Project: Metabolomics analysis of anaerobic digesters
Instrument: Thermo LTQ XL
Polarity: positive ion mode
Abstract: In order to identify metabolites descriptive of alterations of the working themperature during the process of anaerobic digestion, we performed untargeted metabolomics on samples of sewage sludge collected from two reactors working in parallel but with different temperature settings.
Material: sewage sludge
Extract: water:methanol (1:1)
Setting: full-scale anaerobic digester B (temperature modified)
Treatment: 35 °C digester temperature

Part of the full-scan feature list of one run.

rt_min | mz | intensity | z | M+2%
8.23 | 455.752 | 4.9e4 | 2 | -
8.23 | 202.180 | 4.6e4 | - | -
8.23 | 419.724 | 2.3e4 | - | -
8.23 | 102.074 | 2.1e4 | - | -
8.23 | 316.222 | 1.5e4 | - | -
8.23 | 488.230 | 1.2e4 | - | -
8.23 | 410.263 | 9.9e3 | - | -
8.23 | 83.060 | 9.2e3 | - | -
8.25 | 350.068 | 7.5e4 | - | -
8.25 | 81.987 | 1.8e4 | - | -
8.25 | 458.230 | 1.0e4 | - | -
8.25 | 151.096 | 9.2e3 | - | -
8.25 | 432.731 | 9.1e3 | - | -
8.26 | 146.094 | 2.4e4 | - | -
8.26 | 370.998 | 2.1e4 | - | -
8.26 | 111.091 | 1.0e4 | - | -
8.26 | 107.055 | 9.2e3 | - | -
8.26 | 164.099 | 8.5e3 | - | -
8.28 | 445.789 | 5.0e4 | - | -
8.28 | 330.238 | 1.7e4 | - | -
8.28 | 146.980 | 9.8e3 | - | -
8.28 | 105.042 | 8.4e3 | - | -
8.29 | 178.125 | 2.2e4 | - | -
8.29 | 346.233 | 1.5e4 | - | -
8.29 | 237.123 | 1.5e4 | - | -
8.29 | 164.121 | 1.2e4 | - | -
8.31 | 649.415 | 1.1e4 | - | -
8.31 | 355.024 | 1.1e4 | - | -
8.31 | 286.128 | 9.2e3 | - | -
8.31 | 293.128 | 8.4e3 | - | -
8.32 | 60.044 | 3.2e5 | - | -
8.32 | 333.042 | 1.5e5 | - | -
8.32 | 118.086 | 6.0e4 | - | -
8.32 | 164.115 | 3.1e4 | - | -
8.32 | 431.773 | 2.2e4 | - | -
8.32 | 422.266 | 1.8e4 | - | -
8.32 | 332.218 | 1.8e4 | - | -
8.32 | 452.201 | 1.4e4 | - | -
8.32 | 480.243 | 1.2e4 | - | -
8.32 | 286.099 | 9.0e3 | - | -
